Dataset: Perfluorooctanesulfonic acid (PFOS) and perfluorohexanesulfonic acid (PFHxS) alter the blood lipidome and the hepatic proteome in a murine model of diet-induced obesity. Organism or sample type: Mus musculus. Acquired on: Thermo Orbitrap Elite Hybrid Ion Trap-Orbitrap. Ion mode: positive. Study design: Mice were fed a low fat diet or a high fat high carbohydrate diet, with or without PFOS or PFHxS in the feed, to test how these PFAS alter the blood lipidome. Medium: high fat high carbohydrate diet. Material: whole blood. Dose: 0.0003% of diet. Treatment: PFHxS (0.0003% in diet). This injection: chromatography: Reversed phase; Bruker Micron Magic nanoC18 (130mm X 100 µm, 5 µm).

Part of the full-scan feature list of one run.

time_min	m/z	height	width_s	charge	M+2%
26.44	437.251	8.8e2	44	-	-
26.44	469.278	6.5e2	11	-	-
26.48	738.950	1.1e3	20	-	-
26.48	739.387	8.4e2	49	2	-
26.50	628.383	8.8e2	25	-	-
26.50	699.826	6.8e2	10	-	-
26.53	721.422	6.5e3	16	2	-
26.53	729.935	4.7e3	16	2	-
26.53	486.959	1.8e3	13	-	-
26.53	523.114	1.3e3	33	-	-
26.53	488.611	1.2e3	18	-	-
26.53	740.926	1.2e3	16	2	-
26.53	677.364	8.0e2	41	-	-
26.58	481.284	2.1e3	13	3	-
26.58	732.413	1.2e3	18	2	-
26.58	492.635	8.8e2	18	-	-
26.58	451.268	6.6e2	13	-	-
26.60	738.448	1.5e3	16	1	-
26.63	430.888	5.4e3	15	1	-
26.63	496.628	8.7e2	25	-	-
26.63	494.287	6.5e2	13	3	-
26.63	464.150	6.5e2	42	-	-
26.65	560.340	1.6e3	10	2	-
26.65	568.854	1.3e3	10	2	-
26.65	487.294	1.3e3	18	3	-
26.65	468.265	7.7e2	37	-	-
26.65	516.645	7.5e2	10	-	-
26.65	476.199	6.8e2	33	-	-
26.69	632.697	7.7e2	32	-	-
26.71	762.939	8.4e2	12	-	-
26.71	469.329	7.0e2	12	-	-
26.74	743.435	3.9e3	12	2	-
26.74	754.426	1.1e3	19	2	-
26.76	751.948	2.5e3	18	2	-
26.76	377.194	8.3e2	52	-	-
26.79	503.286	8.6e2	22	3	-
26.79	741.344	6.9e2	9	-	-
26.81	495.959	1.8e3	18	3	-
26.81	501.635	1.8e3	12	3	-
26.81	760.461	8.6e2	15	2	-
26.81	968.796	6.6e2	17	-	-
26.83	363.178	8.3e2	48	-	-
26.83	761.401	8.2e2	14	-	-
26.86	469.106	7.4e2	15	-	-
26.92	765.448	1.6e3	15	2	-
26.92	773.961	1.5e3	15	2	-
26.92	590.867	1.3e3	10	2	-
26.92	582.353	1.0e3	12	-	-
26.92	488.092	6.9e2	25	-	-
26.92	433.089	6.6e2	7	-	-
26.94	1014.018	1.0e3	26	2	-
26.94	549.340	9.7e2	33	-	-
26.94	384.220	7.5e2	16	-	-
26.94	424.213	7.2e2	12	-	-
26.97	516.310	1.1e3	15	3	-
26.97	507.256	8.6e2	22	-	-
26.97	373.105	7.2e2	49	-	-
26.97	583.309	6.6e2	43	-	-
26.99	432.885	7.7e3	14	-	-
26.99	434.882	4.0e3	12	-	-
26.99	510.634	1.6e3	16	3	-
26.99	465.246	1.3e3	287	-	-
26.99	456.864	8.9e2	4	-	-
26.99	423.236	8.2e2	72	-	-
26.99	625.237	6.9e2	20	-	-
27.02	1013.516	1.1e3	21	1	-
27.02	377.230	7.6e2	64	-	-
27.04	676.348	9.2e2	15	-	-
27.08	430.888	9.2e3	14	1	-
27.08	428.891	5.1e3	14	1	-
27.08	452.870	2.2e3	14	-	-
27.08	454.867	1.9e3	10	-	-
27.08	419.240	1.6e3	124	-	-
27.08	450.873	1.2e3	10	-	-
27.08	525.644	1.2e3	12	-	-
27.08	433.889	7.8e2	10	-	-
27.08	389.251	7.3e2	15	-	-
27.08	597.152	6.6e2	24	-	-
27.10	525.310	7.4e2	17	-	-
27.14	604.367	1.1e3	13	-	-
27.14	787.461	7.5e2	11	-	-
27.18	530.985	8.1e2	11	3	-
27.24	584.152	1.4e3	17	-	-
27.24	522.113	7.1e2	32	-	-
27.26	351.214	7.3e2	44	-	-
27.36	923.816	1.1e3	55	-	-
27.45	365.230	7.9e2	9	-	-
27.47	452.870	1.5e3	7	-	-
27.47	655.122	7.9e2	51	-	-
27.49	413.073	8.6e2	39	-	-
27.54	523.278	1.4e3	16	-	-
27.54	469.277	1.3e3	59	-	-
27.61	499.251	1.2e3	26	-	-
27.61	454.868	1.1e3	7	-	-
27.61	450.873	7.4e2	22	-	-
27.61	483.076	6.5e2	49	-	-
27.68	405.188	7.1e2	41	-	-
27.72	435.235	1.7e3	244	-	-
27.72	600.869	1.1e3	38	-	-
27.79	432.091	4.5e3	19	-	-
